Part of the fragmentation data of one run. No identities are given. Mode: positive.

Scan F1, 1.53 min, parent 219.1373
84.0792 100
84.9587 42
85.0828 29
107.0839 8
85.0641 8
120.0543 8
156.0854 8
102.9773 7
83.0610 7
128.9493 7
174.9977 7
83.0485 7
173.0954 7
182.0432 7
141.0237 6
112.9653 6
127.0845 6
130.9054 6

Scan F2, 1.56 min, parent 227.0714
136.0517 100
182.0944 52
110.0701 46
93.0435 16
109.0625 13
154.0632 13
138.1035 10
111.0719 8
148.0147 7
157.1002 5
158.9956 5
89.9422 5
111.0929 5
83.0584 5
95.0573 5
225.1771 5
121.0340 5
201.9271 5

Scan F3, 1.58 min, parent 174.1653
129.1042 100
84.9581 64
86.0948 22
90.9028 18
102.9715 12
96.9348 11
112.9589 10
84.0775 9
148.9637 9
128.0194 9
129.0006 8
88.9513 8
119.8990 8
127.0859 8
132.9612 8
92.8990 7
116.9299 5
118.9381 5

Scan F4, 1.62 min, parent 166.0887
120.0813 100
103.0527 66
84.9577 16
91.0528 9
121.0847 8
79.0506 5
137.9557 4
104.0564 2
136.0883 2
119.0660 2
121.0628 2
105.0430 2
98.0460 2
128.9691 2
123.0681 2
108.0506 2
159.9776 2
93.0443 2

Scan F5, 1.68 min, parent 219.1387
84.0796 100
84.9577 18
155.0829 10
128.0692 10
156.1028 7
82.0624 5
173.0923 5
134.9431 4
156.0638 3
112.1112 3
170.9634 3
111.0927 3
185.8908 3
127.0850 3
130.0832 3
208.9451 3
118.9093 2
85.0829 2

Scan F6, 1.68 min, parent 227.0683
136.0512 100
182.0941 73
110.0702 48
109.0604 17
154.0625 16
93.0461 13
111.0621 10
120.0517 9
139.0017 7
176.0299 7
188.9345 7
83.0578 7
145.1063 7
119.9541 6
183.1021 6
138.1025 5
113.9621 5
116.9687 5

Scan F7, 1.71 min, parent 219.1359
84.0790 100
155.0822 15
156.1076 11
84.9572 10
128.0700 4
161.9875 4
101.0359 4
183.9651 4
112.1151 4
113.9643 4
114.9851 4
85.0785 4
102.0485 4
159.0198 4
83.0696 3
100.0742 3
182.0146 3
188.9584 3

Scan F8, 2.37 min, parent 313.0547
164.0029 100
192.0340 71
120.0119 50
148.0436 40
177.9997 22
146.0366 13
136.0060 12
92.0154 12
177.9646 11
166.0004 10
164.0387 10
159.9540 9
194.0527 9
205.9951 8
193.0413 7
132.0298 7
117.9955 7
131.9947 6

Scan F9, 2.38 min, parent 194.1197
135.0455 100
107.0482 37
136.0511 11
77.0375 7
165.9850 4
108.0892 3
143.9750 3
108.0503 3
141.9733 3
110.0707 3
79.0561 2
136.9548 2

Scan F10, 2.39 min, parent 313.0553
192.0340 100
164.0022 90
120.0118 85
148.0437 46
92.0148 29
194.0495 26
178.0029 21
177.9682 15
159.9546 15
131.9947 12
136.0080 11
164.0380 10
120.9955 10
165.9974 7
193.0363 7
122.0267 7
149.9684 7
117.9964 7

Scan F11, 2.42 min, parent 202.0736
84.0432 100
85.0454 14
82.0257 11
165.0550 8
172.0337 6
186.0757 6
113.9657 6
140.0015 6
156.9469 6
124.0082 6
102.9678 5
110.0705 5
78.9826 4
105.9549 4
200.1317 4

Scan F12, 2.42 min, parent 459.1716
241.0819 100
242.0861 21
123.0523 12
241.1177 12
134.0156 8
116.0783 7
84.0769 7
262.0210 7
233.0253 6
268.1355 6
369.0640 6
242.0263 5
196.0643 5
215.1254 5
228.1286 5
372.2391 5
323.9396 5
131.0819 5

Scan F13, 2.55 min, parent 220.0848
84.0432 100
128.0721 24
130.0515 17
82.0271 8
85.0506 6
84.0795 6
100.0371 4
85.0246 3
151.0261 3
102.9866 3
84.9948 3
167.1203 3
189.0472 2
156.0699 2
127.9765 2
201.1066 2
97.9916 2
98.0623 2

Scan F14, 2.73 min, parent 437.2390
437.2371 100
84.0822 14
153.0889 7
196.1138 7
283.8983 7
85.0650 6
157.1147 6
339.7366 6
234.8508 6
258.1324 6
102.1306 5
357.1689 5
131.0008 5
147.0763 5
124.0594 5
260.0891 5
351.1876 5
123.0607 5

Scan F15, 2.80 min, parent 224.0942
107.0489 100
178.0521 31
160.0401 28
135.0439 26
134.0596 21
151.0639 20
106.0647 18
132.0455 13
109.0280 11
79.0526 11
152.0754 8
108.0528 8
77.0361 5
104.0480 5
123.0449 5
117.0694 5
119.0505 5
133.0516 5

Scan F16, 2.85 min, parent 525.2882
525.2859 100
308.1857 10
321.0447 9
375.8830 9
330.8284 9
112.0513 9
85.0607 8
241.0393 8
322.8206 8
352.8224 8
153.0720 8
261.0200 8
166.0518 8
451.2465 8
110.0751 7
517.1356 7
314.0601 7
245.0065 6

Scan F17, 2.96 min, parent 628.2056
232.0578 100
441.1284 37
233.0590 15
442.1288 12
625.0344 12
436.1100 7
328.0519 5
391.9814 5
480.0238 4
251.0784 4
492.2769 4
175.0891 4
566.8516 4
228.0995 4
406.9443 4
300.0875 4
323.0747 4
86.0964 3

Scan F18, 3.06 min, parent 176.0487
129.1032 100
107.0495 27
125.0360 13
108.0525 12
130.1028 12
119.0510 10
138.0337 7
131.9740 7
92.9009 7
103.0518 6
111.9687 5
120.0514 5
150.9843 5
161.0388 5
151.9336 5
113.9643 5
91.0542 4
144.0977 4

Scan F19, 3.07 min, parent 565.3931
565.3931 100
89.0609 14
129.0999 12
404.0486 10
379.0728 10
298.0732 9
215.1416 9
288.0640 8
453.0196 8
214.1280 8
167.0828 7
115.0867 7
320.1775 7
426.2812 7
268.0296 7
332.0314 7
408.1834 7
175.1231 7

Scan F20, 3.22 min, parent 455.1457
266.0472 100
220.0041 80
234.0722 26
188.0326 20
267.0490 11
160.0352 10
232.0558 10
192.0062 8
235.0783 7
282.0875 5
176.0724 5
246.0631 5
221.9985 4
267.1137 4
195.1109 4
253.1452 4
268.0424 4
165.0366 4

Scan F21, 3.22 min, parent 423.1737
234.0737 100
188.0313 27
189.0350 18
232.0586 14
160.0370 12
235.0756 7
127.0520 5
225.1898 5
182.1061 4
217.0934 4
111.0772 4
176.0750 4
123.0831 4
164.0506 4
183.1007 3
243.0354 3
285.0515 3
84.0802 3

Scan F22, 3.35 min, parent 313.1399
195.1125 100
313.1408 95
84.9583 19
197.1109 13
236.0805 9
140.1225 9
183.0205 8
242.9513 8
175.0332 8
182.9557 8
221.0217 8
151.1184 7
220.9717 7
299.1504 7
205.1144 7
268.0965 7
85.0239 7
183.0806 7

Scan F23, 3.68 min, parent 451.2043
248.0890 100
202.0475 26
174.0504 20
250.0934 4
91.0094 3
158.1043 3
260.0927 3
147.1209 3
82.0622 3
158.1209 3
224.0487 2
231.0331 2
235.2082 2
249.0927 2
93.0667 2
150.0080 2
290.1540 2
141.9575 2

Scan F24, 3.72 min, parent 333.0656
333.0663 100
215.1086 8
203.1101 7
102.1279 5
125.0605 5
151.9198 5
147.1217 5
149.0609 5
185.0730 5
200.0616 5
133.0912 5
292.1503 5
176.0820 5
187.1180 5
236.1875 5
302.1822 5
148.0787 5
156.0127 4

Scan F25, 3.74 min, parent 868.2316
355.0464 100
356.0513 16
248.0894 14
507.3813 6
357.0424 5
333.0640 4
358.0529 3
530.3591 2
373.0618 2
508.3792 2
551.3471 2
552.3505 2
471.3611 2
561.8202 1
202.0502 1
559.3442 1
529.3615 1
334.0680 1

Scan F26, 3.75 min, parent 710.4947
507.3803 100
508.3833 34
489.3700 28
115.0866 27
471.3603 17
339.2722 13
490.3719 10
453.3484 9
321.2599 6
472.3616 6
509.3843 6
454.3492 5
133.0982 3
491.3748 3
340.2740 2
116.0887 2
116.0711 2
161.1328 1

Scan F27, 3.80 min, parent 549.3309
547.3863 100
530.3558 20
546.3552 15
156.0782 13
178.0592 5
512.3456 5
524.3160 5
525.3209 4
506.3123 4
494.3280 4
110.0695 3
528.3462 3
175.1181 3
160.0533 3
529.3424 3
513.3411 3
531.3580 2
415.2865 2

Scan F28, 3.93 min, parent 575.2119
299.1027 100
300.1060 19
181.0763 11
231.1172 3
301.1092 2
182.0808 2
232.1183 1

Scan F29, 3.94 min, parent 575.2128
299.1028 100
300.1048 15
181.0759 15
231.1146 3
182.0797 2
301.1039 1
210.0549 1
232.1156 1
130.0646 1

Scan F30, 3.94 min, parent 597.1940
321.0849 100
275.0431 95
276.0508 18
232.0368 18
322.0854 16
87.9759 15
247.0490 13
594.3596 10
175.1583 7
277.0511 6
527.1920 6
228.1396 5
323.0914 5
397.0952 5
572.3955 5
386.7376 5
410.9784 5
110.0719 5

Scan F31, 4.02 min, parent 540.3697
170.0943 100
526.3633 58
528.2980 32
110.0706 29
485.3712 26
508.3561 23
521.3941 22
503.3876 22
498.3572 15
337.2525 11
412.2859 9
213.1690 8
482.3709 7
147.0789 7
421.3474 7
155.0412 6
338.2502 6
487.3103 6

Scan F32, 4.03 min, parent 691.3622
317.0824 100
655.3400 99
673.3527 54
339.2691 48
321.2601 33
254.0516 32
656.3441 30
691.3585 27
300.0565 21
674.3551 21
175.1493 18
155.0178 18
271.0771 18
340.2752 16
228.0342 14
230.0477 14
237.0249 12
149.1344 12

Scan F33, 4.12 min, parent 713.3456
713.3490 100
484.3050 18
600.2967 16
675.2239 10
445.6635 10
383.2116 9
540.2971 9
112.0484 8
317.0860 8
654.3443 8
283.0524 7
369.1854 7
615.3223 7
242.1454 7
235.1345 7
626.0988 7
542.1591 7
567.3230 7

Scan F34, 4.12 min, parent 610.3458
610.3409 100
241.0345 75
597.2964 57
579.2964 45
339.2666 34
458.2681 24
321.2585 23
575.3009 21
135.1189 17
604.3254 16
201.1669 15
476.2998 14
215.1857 13
125.0955 13
161.1348 12
151.9864 11
149.1354 11
476.1553 10

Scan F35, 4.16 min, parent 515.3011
500.3006 100
413.2672 34
431.2774 26
501.3039 24
460.3064 22
337.2580 18
106.0498 16
442.3018 16
128.0320 15
504.2662 15
456.3108 13
355.2661 11
414.2742 10
483.3284 9
461.3111 9
472.2706 8
147.0784 8
486.2589 8

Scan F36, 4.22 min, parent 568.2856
568.2881 100
453.2579 32
454.2630 15
565.3961 14
470.2923 10
337.2544 9
566.3982 9
112.0766 9
116.9903 8
160.9822 8
550.2834 8
452.2828 6
412.2801 5
212.1450 4
532.2632 4
455.2641 4
161.1375 4
204.0864 4

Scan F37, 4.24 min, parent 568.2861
568.2850 100
453.2618 54
565.4019 19
175.1127 13
159.0755 11
550.2741 10
339.2697 9
566.4053 9
319.2412 9
129.1015 8
454.2688 7
566.2833 7
252.8384 6
189.1378 6
86.0957 6
445.2411 5
180.9230 5
535.2909 5

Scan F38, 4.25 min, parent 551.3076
549.4001 100
551.3071 50
497.3403 17
159.0783 11
339.2681 9
175.1191 9
471.2989 6
533.2950 6
158.0954 6
498.3356 5
548.3087 5
175.1486 5
241.1202 4
496.3577 4
115.0875 4
177.1285 4
161.1323 4
149.1328 4

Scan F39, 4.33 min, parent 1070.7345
550.3854 100
497.3387 53
551.3887 33
515.3506 23
532.3753 20
514.3646 16
498.3421 16
516.3522 7
552.3910 7
533.3757 6
471.3608 5
485.3408 4
521.3577 3
572.3682 3
339.2740 3
543.3425 3
499.3461 3
503.3474 2

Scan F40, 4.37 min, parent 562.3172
562.3161 100
498.3142 39
188.0399 21
560.3222 12
499.3313 11
498.3613 9
84.0787 8
504.2573 7
147.0774 7
488.2754 7
171.0264 6
513.2469 6
170.0399 6
175.1167 6
516.2830 5
355.1495 5
499.2926 5
339.2701 5

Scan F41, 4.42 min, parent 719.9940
444.3126 100
462.3227 39
445.3162 31
339.2707 27
106.0493 14
463.3246 12
321.2607 8
340.2752 7
480.3319 5
446.3199 5
175.1497 3
188.0944 3
357.2808 3
322.2627 2
161.1343 2
201.1665 2
215.1811 2
481.3381 2

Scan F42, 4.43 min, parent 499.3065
484.3049 100
444.3130 58
470.2589 45
128.0326 37
106.0492 23
485.3081 23
488.2685 20
452.2516 20
456.2759 19
339.2722 18
445.3167 18
474.2936 17
201.1647 13
471.2639 12
438.2699 11
81.0686 10
161.1331 10
414.3004 10

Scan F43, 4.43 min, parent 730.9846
502.3138 100
444.3134 66
503.3182 38
462.3230 29
445.3176 17
339.2707 13
504.3206 11
106.0487 10
463.3254 7
480.3325 5
484.3061 5
446.3188 4
321.2587 4
340.2759 3
357.2870 2
485.3098 2
481.3389 2
426.2997 2

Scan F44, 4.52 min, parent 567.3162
198.0783 100
152.0724 52
472.3011 42
181.0533 30
473.3077 28
567.3116 27
339.2665 27
528.2719 24
565.4029 20
337.2530 18
159.1231 16
161.1322 16
201.1703 16
510.2632 15
109.1014 15
490.3163 13
531.2941 13
511.2611 12

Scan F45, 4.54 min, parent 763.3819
486.3220 100
487.3271 64
502.3152 64
339.2713 60
389.1035 57
504.3338 53
148.0611 37
390.1057 25
745.3657 24
444.3107 21
503.3209 20
130.0515 17
321.2568 17
727.3704 17
554.3043 16
90.0521 16
426.3035 15
534.2440 15

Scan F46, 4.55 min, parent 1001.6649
486.3234 100
504.3333 45
444.3133 38
487.3276 30
339.2707 16
522.3438 15
505.3375 15
148.0616 14
462.3232 12
445.3161 9
426.3025 8
488.3320 7
502.3150 5
321.2605 4
90.0534 4
463.3271 4
337.2572 4
523.3464 4

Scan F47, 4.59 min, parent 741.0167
458.3283 100
476.3384 53
459.3318 31
339.2709 22
477.3410 18
120.0656 14
494.3498 7
460.3344 6
321.2602 6
340.2743 5
495.3499 3
478.3456 3
102.0540 2
357.2797 2
201.1655 2
175.1506 2
202.1099 1
322.2642 1

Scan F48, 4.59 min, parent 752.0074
516.3306 100
458.3280 71
476.3375 39
517.3337 31
459.3322 24
339.2718 17
486.3232 16
477.3400 11
120.0653 10
504.3297 7
518.3352 7
321.2600 5
340.2752 5
494.3483 5
487.3291 4
460.3379 3
148.0611 3
201.1659 2

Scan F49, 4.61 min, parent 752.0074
516.3301 100
458.3284 66
517.3318 35
476.3401 32
459.3306 19
339.2714 15
486.3206 15
120.0658 14
477.3407 10
504.3313 8
518.3395 6
321.2586 5
487.3290 5
478.3443 3
340.2732 3
494.3506 3
175.1510 3
202.1087 3

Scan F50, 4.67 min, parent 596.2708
538.3110 100
594.3416 70
156.0788 28
539.3172 22
494.2839 13
593.3251 13
477.2940 12
147.1184 11
507.3013 11
504.3797 11
581.3702 11
596.2737 11
490.2721 10
503.3881 9
431.2922 9
201.1543 9
101.0855 8
183.1549 8

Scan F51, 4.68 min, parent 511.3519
511.3519 100
118.0866 5
91.0540 3
472.3446 3
498.3220 3
142.0493 3
211.1501 3
320.2489 3
159.1172 2
84.0820 2
337.2578 2
337.3796 2
479.3239 2
389.9501 2
470.2628 2
175.1102 2
268.2029 2
320.1998 2

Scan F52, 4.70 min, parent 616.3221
616.3234 100
540.0054 20
182.0926 17
228.0987 11
393.9702 9
600.3668 8
477.9861 7
415.9715 6
110.0696 5
331.9531 4
558.0206 3
416.9621 3
95.0630 3
413.9773 3
475.9866 3
566.3107 3
564.3403 3
349.9667 3

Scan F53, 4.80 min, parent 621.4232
531.3922 100
621.4205 44
228.1004 40
540.0070 34
618.3793 33
532.3943 29
182.0943 16
477.9912 13
558.0204 13
475.9946 11
600.3654 11
619.3838 10
393.9754 9
229.1040 8
455.9894 7
415.9733 7
413.9807 7
156.0768 6

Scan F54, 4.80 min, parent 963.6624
536.3392 100
198.0801 46
537.3410 36
554.3487 28
555.3505 17
339.2696 15
538.3464 9
556.3476 8
152.0697 8
572.3574 7
321.2546 6
616.3303 5
175.1508 5
182.0817 4
161.1348 4
340.2742 4
536.2866 4
136.0769 3

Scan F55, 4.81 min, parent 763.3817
389.1037 100
339.2708 66
343.0979 54
727.3545 31
254.0517 29
390.1055 27
321.2591 23
616.3267 18
340.2747 15
343.0604 15
198.0767 15
746.3674 12
745.3865 12
160.0641 12
728.3616 12
344.0948 12
175.1484 11
107.0870 10

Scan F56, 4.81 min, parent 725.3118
725.3102 100
335.0372 12
500.2965 12
336.0345 6
534.2910 5
668.2728 3
690.2407 3
535.2906 3
482.2948 3
431.2874 2
413.2585 2
337.0329 2
672.3131 2
191.1068 2
532.2765 2
456.3163 2
610.3029 2
607.2798 2

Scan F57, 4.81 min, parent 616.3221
228.1009 100
531.3913 48
182.0946 39
616.3271 33
600.3636 25
540.0116 20
227.1028 15
110.0718 12
558.0175 11
229.1047 11
477.9898 10
156.0786 9
184.1065 7
183.0983 7
518.3521 6
476.0064 6
601.3634 6
154.0602 5

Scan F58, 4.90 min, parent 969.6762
470.3285 100
488.3365 43
471.3329 31
506.3489 22
452.3193 21
116.0710 12
489.3408 11
508.3031 10
507.3513 8
486.3210 7
453.3217 6
528.3311 4
472.3365 4
509.3040 3
502.2834 3
337.2634 2
487.3221 2
508.3536 2

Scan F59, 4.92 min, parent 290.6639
242.2493 100
208.0544 39
254.1505 37
261.1550 28
105.0714 24
263.1493 23
243.2492 21
172.0317 20
245.1467 19
236.1375 18
95.0831 18
164.0247 18
255.1386 17
146.0108 17
232.0574 16
272.2581 14
225.1360 14
182.0432 12

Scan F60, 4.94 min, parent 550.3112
550.3130 100
497.3375 9
116.0688 8
159.0784 6
339.2718 6
175.1188 5
187.1485 4
245.1919 3
502.2740 3
182.0812 3
471.3610 3
523.2658 3
159.1198 3
492.3409 3
225.1692 2
472.3546 2
529.2281 2
340.2656 2

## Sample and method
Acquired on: maXis
Run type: standard
Material: synthetic conjugated bile acid mixture (bile acids CA, CDCA, DCA, HDCA, UDCA, muricholic acids with amino acids)
Method: maXis Q-ToF LC-MS/MS
Dataset: Synthetic Conjugated Bile Acid Mixtures qtof
